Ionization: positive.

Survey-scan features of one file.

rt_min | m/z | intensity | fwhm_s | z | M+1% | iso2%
15.79 | 705.696 | 2.2e1 | 2 | - | - | -
15.79 | 599.636 | 1.5e1 | 6 | - | - | -
15.79 | 414.262 | 1.1e1 | 4 | - | - | -
15.80 | 652.664 | 5.9e1 | 5 | - | - | -
15.80 | 226.952 | 5.8e1 | 3 | - | - | -
15.80 | 586.535 | 5.3e1 | 10 | - | - | -
15.80 | 140.990 | 5.3e1 | 3 | - | - | -
15.80 | 677.677 | 4.2e1 | 6 | - | - | -
15.80 | 583.593 | 4.1e1 | 7 | - | - | -
15.80 | 547.498 | 3.6e1 | 8 | - | - | -
15.80 | 691.683 | 3.2e1 | 8 | - | - | -
15.80 | 716.695 | 3.1e1 | 10 | - | - | -
15.80 | 507.263 | 3.1e1 | 7 | - | - | -
15.80 | 101.008 | 2.0e1 | 14 | - | - | -
15.80 | 506.267 | 1.1e1 | 5 | - | - | -
15.80 | 600.544 | 5.8e1 | 3 | - | - | -
15.80 | 532.485 | 5.3e1 | 7 | - | - | -
15.80 | 680.683 | 5.2e1 | 7 | - | - | -
15.80 | 609.607 | 4.8e1 | 7 | - | - | -
15.80 | 611.624 | 4.3e1 | 8 | - | - | -
15.80 | 511.505 | 3.5e1 | 3 | - | - | -
15.80 | 395.216 | 3.1e1 | 5 | - | - | -
15.80 | 476.411 | 1.3e1 | 4 | - | - | -
15.81 | 617.582 | 4.7e1 | 10 | - | - | -
15.81 | 535.515 | 3.7e1 | 5 | - | - | -
15.81 | 456.455 | 2.6e1 | 8 | - | - | -
15.81 | 186.147 | 1.6e1 | 4 | - | - | -
15.82 | 560.514 | 6.8e1 | 17 | - | - | -
15.82 | 563.534 | 5.9e1 | 8 | - | - | -
15.82 | 647.614 | 3.8e1 | 3 | - | - | -
15.82 | 413.276 | 3.7e1 | 5 | - | - | -
15.82 | 142.992 | 2.9e1 | 2 | - | - | -
15.82 | 715.693 | 2.0e1 | 5 | - | - | -
15.82 | 478.438 | 1.9e1 | 5 | - | - | -
15.82 | 756.734 | 1.5e1 | 5 | - | - | -
15.82 | 783.747 | 1.0e1 | 5 | - | - | -
15.83 | 567.562 | 6.5e1 | 28 | - | - | -
15.83 | 141.985 | 5.1e1 | 5 | - | - | -
15.83 | 494.469 | 4.5e1 | 6 | - | - | -
15.83 | 186.983 | 4.1e1 | 5 | - | - | -
15.83 | 657.601 | 3.5e1 | 5 | - | - | -
15.83 | 521.485 | 2.7e1 | 2 | - | - | -
15.83 | 641.577 | 2.6e1 | 7 | - | - | -
15.83 | 497.475 | 2.5e1 | 10 | - | - | -
15.83 | 569.460 | 1.3e1 | 3 | - | - | -
15.84 | 512.507 | 6.5e1 | 4 | - | - | -
15.84 | 682.640 | 3.6e1 | 5 | - | - | -
15.84 | 103.957 | 2.4e1 | 8 | - | - | -
15.84 | 408.341 | 1.4e1 | 4 | - | - | -
15.85 | 678.685 | 5.7e1 | 19 | - | - | -
15.85 | 619.596 | 5.0e1 | 3 | - | - | -
15.85 | 525.507 | 4.5e1 | 5 | - | - | -
15.85 | 587.531 | 4.4e1 | 8 | - | - | -
15.85 | 704.685 | 4.4e1 | 5 | - | - | -
15.85 | 486.498 | 2.3e1 | 5 | - | - | -
15.85 | 265.965 | 2.2e1 | 4 | - | - | -
15.85 | 516.456 | 2.1e1 | 5 | - | - | -
15.85 | 487.358 | 1.9e1 | 4 | - | - | -
15.85 | 306.891 | 1.6e1 | 8 | - | - | -
15.85 | 727.658 | 1.3e1 | 4 | - | - | -
15.86 | 706.713 | 4.4e1 | 4 | - | - | -
15.86 | 492.453 | 3.4e1 | 14 | - | - | -
15.86 | 142.987 | 2.9e1 | 2 | - | - | -
15.86 | 589.539 | 4.6e1 | 6 | - | - | -
15.86 | 485.343 | 4.3e1 | 6 | - | - | -
15.86 | 509.484 | 2.8e1 | 3 | - | - | -
15.86 | 136.023 | 1.5e1 | 10 | - | - | -
15.87 | 605.577 | 6.4e1 | 16 | - | - | -
15.87 | 496.485 | 6.3e1 | 19 | - | - | -
15.87 | 546.488 | 4.6e1 | 4 | - | - | -
15.87 | 441.316 | 4.4e1 | 13 | - | - | -
15.87 | 688.664 | 4.1e1 | 3 | - | - | -
15.87 | 186.977 | 3.7e1 | 5 | - | - | -
15.87 | 643.575 | 3.5e1 | 4 | - | - | -
15.87 | 730.712 | 2.1e1 | 3 | - | - | -
15.87 | 502.442 | 1.5e1 | 4 | - | - | -
15.87 | 749.742 | 1.1e1 | 3 | - | - | -
15.88 | 631.595 | 4.6e1 | 10 | - | - | -
15.88 | 633.599 | 4.5e1 | 4 | - | - | -
15.88 | 601.547 | 4.4e1 | 3 | - | - | -
15.88 | 707.706 | 2.1e1 | 7 | - | - | -
15.88 | 485.486 | 1.8e1 | 4 | - | - | -
15.88 | 465.300 | 1.6e1 | 3 | - | - | -
15.88 | 436.379 | 1.4e1 | 5 | - | - | -
15.88 | 481.465 | 1.4e1 | 3 | - | - | -
15.88 | 442.444 | 1.2e1 | 6 | - | - | -
15.89 | 662.645 | 7.0e1 | 5 | - | - | -
15.89 | 676.674 | 6.4e1 | 5 | - | - | -
15.89 | 591.566 | 6.3e1 | 10 | - | - | -
15.89 | 520.479 | 5.9e1 | 9 | - | - | -
15.89 | 623.630 | 4.8e1 | 4 | - | - | -
15.89 | 688.675 | 4.7e1 | 24 | - | - | -
15.89 | 558.503 | 4.5e1 | 7 | - | - | -
15.89 | 480.444 | 4.2e1 | 10 | - | - | -
15.89 | 671.625 | 3.3e1 | 8 | - | - | -
15.89 | 657.609 | 3.1e1 | 8 | - | - | -
15.89 | 223.989 | 2.9e1 | 4 | - | - | -
15.89 | 504.452 | 2.8e1 | 10 | - | - | -
15.89 | 575.403 | 1.4e1 | 5 | - | - | -
15.90 | 553.546 | 6.2e1 | 15 | - | - | -
15.90 | 692.706 | 4.3e1 | 12 | - | - | -
15.90 | 112.518 | 3.7e1 | 12 | - | - | -
15.90 | 612.532 | 3.0e1 | 5 | - | - | -
15.90 | 557.576 | 1.7e1 | 6 | - | - | -
15.90 | 165.992 | 1.7e1 | 9 | - | - | -
15.90 | 758.773 | 1.3e1 | 5 | - | - | -
15.90 | 741.702 | 1.2e1 | 5 | - | - | -
15.91 | 652.648 | 6.3e1 | 13 | - | - | -
15.91 | 569.573 | 6.0e1 | 7 | - | - | -
15.91 | 549.517 | 4.9e1 | 15 | - | - | -
15.91 | 535.493 | 3.7e1 | 8 | - | - | -
15.91 | 265.962 | 2.4e1 | 3 | - | - | -
15.91 | 577.545 | 6.1e1 | 42 | - | - | -
15.91 | 621.611 | 6.0e1 | 4 | - | - | -
15.91 | 647.631 | 4.4e1 | 5 | - | - | -
15.91 | 146.980 | 3.9e1 | 13 | - | - | -
15.91 | 584.612 | 3.9e1 | 4 | - | - | -
15.91 | 470.466 | 3.5e1 | 5 | - | - | -
15.91 | 341.258 | 1.6e1 | 4 | - | - | -
15.92 | 581.583 | 6.7e1 | 7 | - | - | -
15.92 | 674.652 | 6.3e1 | 43 | - | - | -
15.92 | 143.962 | 5.9e1 | 7 | - | - | -
15.92 | 532.476 | 5.5e1 | 9 | - | - | -
15.92 | 677.667 | 3.6e1 | 8 | - | - | -
15.92 | 430.908 | 2.4e1 | 4 | - | - | -
15.92 | 486.502 | 2.2e1 | 4 | - | - | -
15.92 | 102.087 | 2.1e1 | 12 | - | - | -
15.92 | 487.354 | 2.0e1 | 3 | - | - | -
15.93 | 609.605 | 6.1e1 | 4 | - | - | -
15.93 | 140.995 | 5.8e1 | 17 | - | - | -
15.93 | 692.702 | 4.8e1 | 7 | 1 | 68 | -
15.93 | 542.549 | 3.7e1 | 3 | - | - | -
15.93 | 625.649 | 3.5e1 | 5 | - | - | -
15.93 | 521.479 | 2.8e1 | 6 | - | - | -
15.93 | 468.457 | 2.8e1 | 9 | - | - | -
15.93 | 708.728 | 2.3e1 | 4 | - | - | -
15.93 | 456.458 | 1.7e1 | 10 | - | - | -
15.93 | 149.933 | 1.2e1 | 4 | - | - | -
15.94 | 546.497 | 6.3e1 | 37 | - | - | -
15.94 | 508.478 | 6.0e1 | 6 | - | - | -
15.94 | 539.535 | 5.8e1 | 15 | - | - | -
15.94 | 670.622 | 5.6e1 | 8 | - | - | -
15.94 | 537.517 | 5.4e1 | 28 | - | - | -
15.94 | 549.507 | 4.2e1 | 4 | - | - | -
15.94 | 558.497 | 4.1e1 | 3 | - | - | -
15.94 | 599.508 | 3.1e1 | 5 | - | - | -
15.94 | 157.082 | 1.4e1 | 7 | - | - | -
15.95 | 658.622 | 6.9e1 | 11 | 1 | 43 | -
15.95 | 589.550 | 4.2e1 | 7 | - | - | -
15.95 | 397.293 | 4.0e1 | 16 | - | - | -
15.95 | 533.489 | 3.9e1 | 8 | - | - | -
15.95 | 523.500 | 3.8e1 | 3 | - | - | -
15.95 | 675.672 | 3.0e1 | 5 | - | - | -
15.95 | 357.267 | 1.3e1 | 3 | - | - | -
15.96 | 644.611 | 7.2e1 | 13 | - | - | -
15.96 | 586.538 | 5.2e1 | 6 | - | - | -
15.96 | 575.534 | 4.8e1 | 6 | - | - | -
15.96 | 615.542 | 2.9e1 | 3 | - | - | -
15.96 | 483.464 | 2.1e1 | 6 | - | - | -
15.96 | 101.509 | 1.6e1 | 8 | - | - | -
15.96 | 476.435 | 1.2e1 | 4 | - | - | -
15.97 | 714.686 | 4.0e1 | 6 | - | - | -
15.97 | 598.618 | 3.0e1 | 5 | - | - | -
15.97 | 443.328 | 2.7e1 | 5 | - | - | -
15.97 | 681.681 | 2.7e1 | 5 | - | - | -
15.97 | 719.724 | 2.3e1 | 9 | - | - | -
15.97 | 469.458 | 1.4e1 | 7 | - | - | -
15.97 | 494.469 | 4.9e1 | 24 | - | - | -
15.97 | 704.700 | 4.6e1 | 8 | - | - | -
15.97 | 544.491 | 4.1e1 | 3 | - | - | -
15.97 | 601.539 | 4.1e1 | 7 | - | - | -
15.97 | 547.499 | 3.6e1 | 3 | - | - | -
15.97 | 703.692 | 2.3e1 | 3 | - | - | -
15.97 | 543.573 | 1.6e1 | 4 | - | - | -
15.97 | 762.694 | 1.5e1 | 4 | - | - | -
15.98 | 656.606 | 5.4e1 | 15 | - | - | -
15.98 | 647.613 | 4.4e1 | 4 | - | - | -
15.98 | 673.630 | 3.5e1 | 6 | - | - | -
15.98 | 689.667 | 3.1e1 | 3 | - | - | -
15.98 | 611.628 | 3.0e1 | 4 | - | - | -
15.98 | 223.990 | 2.8e1 | 6 | - | - | -
15.98 | 162.907 | 1.4e1 | 12 | - | - | -
15.99 | 686.651 | 5.5e1 | 14 | - | - | -
15.99 | 518.464 | 3.8e1 | 8 | - | - | -
15.99 | 713.660 | 2.0e1 | 3 | - | - | -
16.00 | 619.597 | 6.4e1 | 16 | - | - | -
16.00 | 572.512 | 4.8e1 | 18 | - | - | -
16.00 | 575.523 | 4.5e1 | 7 | - | - | -
16.00 | 452.407 | 1.6e1 | 6 | - | - | -
16.00 | 619.437 | 1.3e1 | 4 | - | - | -
16.01 | 607.594 | 6.8e1 | 28 | - | - | -
16.01 | 567.561 | 6.8e1 | 9 | - | - | -
16.01 | 581.581 | 6.7e1 | 3 | - | - | -
16.01 | 649.640 | 5.1e1 | 26 | - | - | -
16.01 | 556.574 | 4.7e1 | 4 | - | - | -
16.01 | 541.546 | 3.5e1 | 5 | - | - | -
16.01 | 265.964 | 3.5e1 | 6 | - | - | -
16.01 | 730.724 | 3.2e1 | 7 | - | - | -
16.01 | 712.670 | 2.7e1 | 7 | - | - | -
16.01 | 421.342 | 2.1e1 | 8 | - | - | -
16.01 | 100.010 | 1.9e1 | 3 | - | - | -
16.01 | 634.876 | 1.7e1 | 2 | - | - | -
16.01 | 495.461 | 1.7e1 | 5 | - | - | -
16.01 | 186.153 | 1.4e1 | 6 | - | - | -
16.01 | 756.738 | 1.3e1 | 9 | - | - | -
16.02 | 617.585 | 5.3e1 | 5 | - | - | -
16.02 | 486.507 | 2.1e1 | 8 | - | - | -
16.02 | 129.986 | 1.7e1 | 12 | - | - | -
16.02 | 185.114 | 1.6e1 | 5 | - | - | -
16.02 | 796.783 | 1.3e1 | 5 | - | - | -
16.02 | 146.981 | 4.5e1 | 9 | - | - | -
16.02 | 643.593 | 4.0e1 | 9 | - | - | -
16.02 | 542.563 | 3.7e1 | 7 | - | - | -
16.02 | 145.958 | 3.0e1 | 7 | - | - | -
16.02 | 566.896 | 2.4e1 | 5 | - | - | -
16.02 | 713.667 | 2.0e1 | 6 | - | - | -
16.02 | 727.676 | 1.9e1 | 3 | - | - | -
16.02 | 471.329 | 1.5e1 | 6 | - | - | -
16.02 | 149.931 | 1.3e1 | 7 | - | - | -
16.03 | 158.965 | 5.8e1 | 13 | - | - | -
16.03 | 586.529 | 5.1e1 | 14 | - | - | -
16.03 | 690.691 | 4.9e1 | 4 | - | - | -
16.03 | 661.636 | 4.6e1 | 11 | - | - | -
16.03 | 504.447 | 2.6e1 | 2 | - | - | -
16.03 | 502.445 | 2.2e1 | 5 | - | - | -
16.03 | 357.260 | 1.4e1 | 4 | - | - | -
16.04 | 574.523 | 6.8e1 | 5 | - | - | -
16.04 | 614.557 | 6.3e1 | 9 | - | - | -
16.04 | 555.569 | 5.3e1 | 7 | - | - | -
16.04 | 702.688 | 4.8e1 | 7 | - | - | -
16.04 | 663.657 | 4.5e1 | 11 | - | - | -
16.04 | 626.561 | 3.9e1 | 5 | - | - | -
16.04 | 716.695 | 3.3e1 | 6 | - | - | -
16.04 | 703.675 | 2.7e1 | 4 | - | - | -
16.04 | 293.286 | 1.7e1 | 4 | - | - | -
16.04 | 711.661 | 1.3e1 | 5 | - | - | -
16.05 | 661.643 | 4.8e1 | 15 | - | - | -
16.05 | 558.503 | 4.4e1 | 6 | - | - | -
16.05 | 697.646 | 2.4e1 | 4 | - | - | -
16.06 | 563.532 | 5.8e1 | 12 | - | - | -
16.06 | 649.632 | 5.5e1 | 3 | - | - | -
16.06 | 532.480 | 5.1e1 | 13 | - | - | -
16.06 | 670.621 | 4.4e1 | 4 | - | - | -
16.06 | 535.498 | 3.3e1 | 3 | - | - | -
16.06 | 547.490 | 3.2e1 | 6 | - | - | -
16.06 | 182.961 | 3.2e1 | 8 | - | - | -
16.06 | 514.514 | 3.1e1 | 4 | - | - | -
16.06 | 730.711 | 2.5e1 | 4 | - | - | -
16.06 | 570.478 | 2.3e1 | 5 | - | - | -
16.06 | 483.476 | 1.8e1 | 6 | - | - | -
16.06 | 452.423 | 1.6e1 | 4 | - | - | -
16.07 | 512.509 | 6.8e1 | 6 | - | - | -
16.07 | 508.480 | 6.7e1 | 17 | - | - | -
16.07 | 553.547 | 6.4e1 | 11 | - | - | -
16.07 | 595.588 | 6.3e1 | 5 | - | - | -
16.07 | 666.679 | 5.7e1 | 3 | - | - | -
16.07 | 631.590 | 5.7e1 | 10 | - | - | -
16.07 | 537.515 | 4.3e1 | 3 | - | - | -
16.07 | 545.485 | 2.5e1 | 7 | - | - | -
16.07 | 468.446 | 2.1e1 | 3 | - | - | -
16.07 | 306.903 | 1.4e1 | 5 | - | - | -
16.07 | 444.454 | 1.3e1 | 3 | - | - | -
16.08 | 678.673 | 6.9e1 | 22 | - | - | -
16.08 | 688.674 | 5.4e1 | 3 | - | - | -
16.08 | 706.708 | 4.5e1 | 5 | - | - | -
16.08 | 544.479 | 3.5e1 | 10 | - | - | -
16.08 | 507.465 | 3.0e1 | 5 | - | - | -
16.08 | 487.367 | 2.4e1 | 6 | - | - | -
16.08 | 456.466 | 2.0e1 | 4 | - | - | -
16.08 | 623.623 | 6.3e1 | 19 | - | - | -
16.08 | 672.638 | 6.1e1 | 3 | 1 | 56 | -
16.08 | 684.640 | 4.0e1 | 6 | - | - | -
16.08 | 511.503 | 3.6e1 | 8 | - | - | -
16.08 | 470.464 | 3.1e1 | 5 | - | - | -
16.08 | 742.694 | 2.4e1 | 9 | - | - | -
16.08 | 443.338 | 2.3e1 | 5 | - | - | -
16.08 | 513.519 | 2.2e1 | 4 | - | - | -
16.08 | 712.655 | 2.1e1 | 3 | - | - | -
16.08 | 761.757 | 1.4e1 | 4 | - | - | -
16.08 | 667.569 | 1.3e1 | 6 | - | - | -
16.09 | 593.578 | 7.2e1 | 19 | - | - | -
16.09 | 625.644 | 4.6e1 | 7 | - | - | -
16.09 | 430.914 | 3.7e1 | 9 | - | - | -
16.09 | 682.625 | 2.6e1 | 6 | - | - | -
16.09 | 533.469 | 2.3e1 | 2 | - | - | -
16.09 | 715.721 | 2.2e1 | 5 | - | - | -
16.09 | 725.684 | 1.6e1 | 8 | - | - | -
16.10 | 520.486 | 5.8e1 | 22 | - | - | -
16.10 | 600.551 | 5.6e1 | 12 | - | - | -
16.10 | 629.562 | 3.5e1 | 7 | - | - | -
16.10 | 681.690 | 2.7e1 | 3 | - | - | -
16.10 | 186.148 | 1.5e1 | 7 | - | - | -
16.11 | 628.579 | 6.6e1 | 10 | - | - | -
16.11 | 666.671 | 6.0e1 | 4 | - | - | -
16.11 | 569.572 | 5.6e1 | 10 | - | - | -
16.11 | 523.496 | 4.4e1 | 8 | - | - | -
16.11 | 182.967 | 2.9e1 | 7 | - | - | -
16.11 | 573.518 | 2.9e1 | 5 | - | - | -
16.11 | 362.932 | 2.8e1 | 7 | - | - | -
16.11 | 223.992 | 2.2e1 | 2 | - | - | -
16.11 | 436.370 | 1.5e1 | 6 | - | - | -
16.11 | 442.862 | 1.1e1 | 9 | - | - | -
16.12 | 567.556 | 7.1e1 | 5 | - | - | -
16.12 | 556.571 | 6.0e1 | 3 | - | - | -
16.12 | 525.518 | 5.5e1 | 16 | - | - | -
16.12 | 645.601 | 4.8e1 | 16 | - | - | -
16.12 | 542.552 | 4.6e1 | 14 | - | - | -
16.12 | 657.614 | 3.1e1 | 3 | - | - | -
16.12 | 521.482 | 2.7e1 | 10 | - | - | -
16.12 | 683.618 | 2.7e1 | 8 | - | - | -
16.13 | 674.656 | 6.3e1 | 3 | - | - | -
16.13 | 649.640 | 5.3e1 | 9 | - | - | -
16.13 | 541.547 | 4.4e1 | 7 | - | - | -
16.13 | 559.499 | 2.9e1 | 3 | - | - | -
16.13 | 732.727 | 2.7e1 | 12 | - | - | -
16.13 | 101.507 | 1.2e1 | 3 | - | - | -
16.13 | 656.595 | 5.8e1 | 9 | - | - | -
16.13 | 688.671 | 4.9e1 | 5 | - | - | -
16.13 | 265.962 | 4.5e1 | 2 | - | - | -
16.13 | 598.612 | 3.8e1 | 7 | - | - | -
16.13 | 679.680 | 3.2e1 | 7 | - | - | -
16.13 | 472.491 | 2.1e1 | 6 | - | - | -
16.13 | 456.457 | 2.0e1 | 4 | - | - | -
16.13 | 699.648 | 1.7e1 | 7 | - | - | -
16.13 | 100.008 | 1.2e1 | 6 | - | - | -
16.14 | 633.595 | 6.1e1 | 5 | - | - | -
16.14 | 551.524 | 5.0e1 | 3 | - | - | -
16.14 | 675.649 | 4.5e1 | 6 | - | - | -
16.14 | 703.679 | 3.3e1 | 7 | - | - | -
16.14 | 514.518 | 3.2e1 | 4 | - | - | -
16.14 | 500.514 | 2.9e1 | 14 | - | - | -
16.14 | 612.541 | 2.9e1 | 4 | - | - | -
16.14 | 746.738 | 1.9e1 | 8 | - | - | -
16.14 | 284.298 | 1.5e1 | 4 | - | - | -
16.15 | 577.543 | 5.8e1 | 5 | - | - | -
16.15 | 413.268 | 4.3e1 | 6 | - | - | -
16.15 | 140.996 | 3.8e1 | 8 | - | - | -
16.15 | 530.452 | 2.8e1 | 6 | - | - | -
16.15 | 517.438 | 1.7e1 | 6 | - | - | -
16.15 | 147.935 | 1.5e1 | 4 | - | - | -
16.16 | 496.483 | 5.6e1 | 9 | - | - | -
16.16 | 136.024 | 1.8e1 | 6 | - | - | -
16.16 | 223.984 | 1.7e1 | 3 | - | - | -
16.16 | 619.438 | 1.6e1 | 8 | - | - | -
16.17 | 674.644 | 6.6e1 | 4 | - | - | -
16.17 | 158.963 | 5.8e1 | 5 | - | - | -
16.17 | 498.492 | 5.1e1 | 2 | - | - | -
16.17 | 547.500 | 3.3e1 | 9 | - | - | -
16.17 | 696.648 | 3.2e1 | 5 | - | - | -
16.17 | 507.475 | 2.2e1 | 5 | - | - | -
16.18 | 666.687 | 6.1e1 | 4 | - | - | -
16.18 | 539.525 | 4.8e1 | 8 | - | - | -
16.18 | 480.439 | 3.2e1 | 5 | - | - | -
16.18 | 557.478 | 2.1e1 | 4 | - | - | -
16.18 | 142.990 | 1.7e1 | 6 | - | - | -
16.19 | 603.558 | 6.0e1 | 11 | - | - | -
16.19 | 614.563 | 5.3e1 | 4 | - | - | -
16.19 | 679.690 | 3.5e1 | 3 | - | - | -
16.19 | 509.487 | 2.9e1 | 3 | - | - | -
16.19 | 182.958 | 2.2e1 | 3 | - | - | -
16.19 | 544.489 | 3.1e1 | 4 | - | - | -
16.19 | 115.085 | 1.4e1 | 10 | - | - | -
16.20 | 565.543 | 6.8e1 | 17 | - | - | -
16.20 | 551.539 | 5.6e1 | 4 | - | - | -
16.20 | 525.520 | 4.9e1 | 9 | - | - | -
16.20 | 611.619 | 3.6e1 | 5 | - | - | -
16.20 | 585.597 | 2.5e1 | 4 | - | - | -
16.20 | 384.342 | 1.6e1 | 4 | - | - | -
16.20 | 743.708 | 1.5e1 | 10 | - | - | -
16.20 | 515.541 | 1.2e1 | 5 | - | - | -
16.21 | 688.663 | 6.5e1 | 5 | 1 | 50 | -
16.21 | 537.516 | 6.4e1 | 10 | - | - | -
16.21 | 642.579 | 6.3e1 | 7 | - | - | -
16.21 | 542.559 | 4.2e1 | 6 | - | - | -
16.21 | 732.722 | 3.6e1 | 3 | - | - | -
16.21 | 103.957 | 3.0e1 | 11 | - | - | -
16.21 | 641.586 | 2.4e1 | 3 | - | - | -
16.21 | 723.762 | 1.5e1 | 5 | - | - | -
16.22 | 560.505 | 6.9e1 | 5 | - | - | -
16.22 | 553.541 | 6.2e1 | 5 | - | - | -
16.22 | 615.554 | 4.4e1 | 11 | - | - | -
16.22 | 186.982 | 2.8e1 | 18 | - | - | -
16.22 | 726.680 | 2.6e1 | 7 | - | - | -
16.22 | 707.721 | 1.9e1 | 5 | - | - | -
16.22 | 702.863 | 1.5e1 | 4 | - | - | -
16.22 | 100.013 | 1.5e1 | 3 | - | - | -
16.22 | 485.487 | 1.4e1 | 2 | - | - | -
16.22 | 442.436 | 1.2e1 | 3 | - | - | -
16.23 | 625.628 | 4.5e1 | 11 | - | - | -
16.23 | 573.515 | 2.8e1 | 6 | - | - | -
16.23 | 498.896 | 2.7e1 | 9 | - | - | -
16.24 | 581.584 | 6.7e1 | 5 | - | - | -
16.24 | 586.526 | 5.7e1 | 18 | - | - | -
16.24 | 692.694 | 5.3e1 | 7 | - | - | -
16.24 | 728.713 | 3.5e1 | 9 | - | - | -
16.24 | 469.917 | 2.0e1 | 9 | - | - | -
16.24 | 170.095 | 1.8e1 | 11 | - | - | -
16.24 | 652.658 | 7.1e1 | 12 | - | - | -
16.24 | 658.628 | 6.1e1 | 13 | - | - | -
16.24 | 614.551 | 6.1e1 | 7 | - | - | -
